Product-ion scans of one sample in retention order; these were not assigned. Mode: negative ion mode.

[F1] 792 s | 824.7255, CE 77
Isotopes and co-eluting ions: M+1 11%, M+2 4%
mass_to_charge: 59.9850 | i: 100.0 / mass_to_charge: 64.9094 | i: 15.1 / mass_to_charge: 64.9808 | i: 17.8 / mass_to_charge: 72.0781 | i: 14.7 / mass_to_charge: 92.0675 | i: 81.8 / mass_to_charge: 120.9925 | i: 16.9 / mass_to_charge: 228.0863 | i: 14.8 / mass_to_charge: 294.9054 | i: 31.7 / mass_to_charge: 400.8676 | i: 44.9 / mass_to_charge: 506.8277 | i: 21.6 / mass_to_charge: 537.3423 | i: 17.4

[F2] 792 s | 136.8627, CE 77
mass_to_charge: 96.9352 | i: 2.3 / mass_to_charge: 136.8625 | i: 100.0

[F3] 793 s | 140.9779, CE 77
mass_to_charge: 56.9955 | i: 100.0 / mass_to_charge: 59.9851 | i: 89.1 / mass_to_charge: 60.9929 | i: 42.4 / mass_to_charge: 61.9881 | i: 15.7 / mass_to_charge: 80.0115 | i: 8.3 / mass_to_charge: 92.0697 | i: 5.7 / mass_to_charge: 95.9274 | i: 6.7 / mass_to_charge: 97.9310 | i: 15.6 / mass_to_charge: 114.9369 | i: 5.6 / mass_to_charge: 122.9673 | i: 8.7

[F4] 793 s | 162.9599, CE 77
mass_to_charge: 56.9956 | i: 69.9 / mass_to_charge: 59.9851 | i: 100.0 / mass_to_charge: 60.9751 | i: 6.7 / mass_to_charge: 60.9929 | i: 2.8 / mass_to_charge: 61.9881 | i: 22.6 / mass_to_charge: 63.9624 | i: 10.6 / mass_to_charge: 66.0096 | i: 7.3 / mass_to_charge: 72.0089 | i: 2.1 / mass_to_charge: 76.9702 | i: 6.3 / mass_to_charge: 79.9572 | i: 7.8 / mass_to_charge: 80.0117 | i: 6.0 / mass_to_charge: 80.9166 | i: 5.5 / mass_to_charge: 92.0680 | i: 3.3 / mass_to_charge: 100.0402 | i: 4.4 / mass_to_charge: 122.9673 | i: 27.8 / mass_to_charge: 140.9778 | i: 22.0

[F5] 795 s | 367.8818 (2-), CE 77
mass_to_charge: 56.9955 | i: 38.3 / mass_to_charge: 59.9851 | i: 100.0 / mass_to_charge: 92.0642 | i: 15.1 / mass_to_charge: 92.0699 | i: 13.2 / mass_to_charge: 188.9390 | i: 43.6 / mass_to_charge: 206.9495 | i: 36.7 / mass_to_charge: 218.7310 | i: 9.0 / mass_to_charge: 250.9381 | i: 10.3 / mass_to_charge: 281.0618 | i: 7.8 / mass_to_charge: 294.9028 | i: 23.0 / mass_to_charge: 312.9144 | i: 16.2 / mass_to_charge: 340.8328 | i: 9.6 / mass_to_charge: 356.9048 | i: 14.4 / mass_to_charge: 400.8666 | i: 19.7 / mass_to_charge: 494.6507 | i: 7.5 / mass_to_charge: 563.0406 | i: 8.6 / mass_to_charge: 573.4598 | i: 7.5 / mass_to_charge: 623.6505 | i: 9.0

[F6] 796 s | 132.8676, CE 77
mass_to_charge: 92.0691 | i: 0.9 / mass_to_charge: 132.8676 | i: 100.0

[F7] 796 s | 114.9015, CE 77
mass_to_charge: 71.0136 | i: 1.0 / mass_to_charge: 88.8975 | i: 0.9 / mass_to_charge: 92.0668 | i: 1.0 / mass_to_charge: 97.9311 | i: 1.0 / mass_to_charge: 114.9015 | i: 100.0

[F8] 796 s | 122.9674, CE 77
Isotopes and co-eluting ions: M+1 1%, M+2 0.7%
mass_to_charge: 56.9955 | i: 21.9 / mass_to_charge: 59.9851 | i: 100.0 / mass_to_charge: 114.9649 | i: 2.1 / mass_to_charge: 122.9679 | i: 2.1

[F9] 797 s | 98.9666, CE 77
mass_to_charge: 60.0088 | i: 55.9 / mass_to_charge: 60.9929 | i: 100.0 / mass_to_charge: 75.9426 | i: 12.9 / mass_to_charge: 80.9230 | i: 32.0

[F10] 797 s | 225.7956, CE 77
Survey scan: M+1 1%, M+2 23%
mass_to_charge: 81.0343 | i: 3.5 / mass_to_charge: 83.0500 | i: 5.8 / mass_to_charge: 123.9018 | i: 24.9 / mass_to_charge: 125.8995 | i: 100.0 / mass_to_charge: 126.9038 | i: 3.6 / mass_to_charge: 127.8971 | i: 24.8 / mass_to_charge: 225.7952 | i: 5.2

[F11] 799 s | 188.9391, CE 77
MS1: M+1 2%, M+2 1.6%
mass_to_charge: 56.9955 | i: 25.3 / mass_to_charge: 59.9850 | i: 100.0 / mass_to_charge: 80.0117 | i: 2.4 / mass_to_charge: 107.9339 | i: 2.7 / mass_to_charge: 114.9645 | i: 2.3 / mass_to_charge: 188.9390 | i: 11.3

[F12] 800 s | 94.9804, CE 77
mass_to_charge: 59.9670 | i: 3.3 / mass_to_charge: 75.9620 | i: 5.8 / mass_to_charge: 76.9699 | i: 100.0 / mass_to_charge: 77.9694 | i: 5.5 / mass_to_charge: 94.9804 | i: 46.5

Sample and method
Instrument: Thermo Q Exactive Orbitrap
Run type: pooled QC
Method: MS/MS negative mode
This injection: chromatography: HILIC; SeQuant ZIC-pHILIC (150 x 4.2 mm, 5 um); material: Cultured cells
Study: Chemoresistant Cancer Cell Lines are Characterized by Migratory, Amino Acid Metabolism, Protein Catabolism and IFN1 Signalling Perturbations
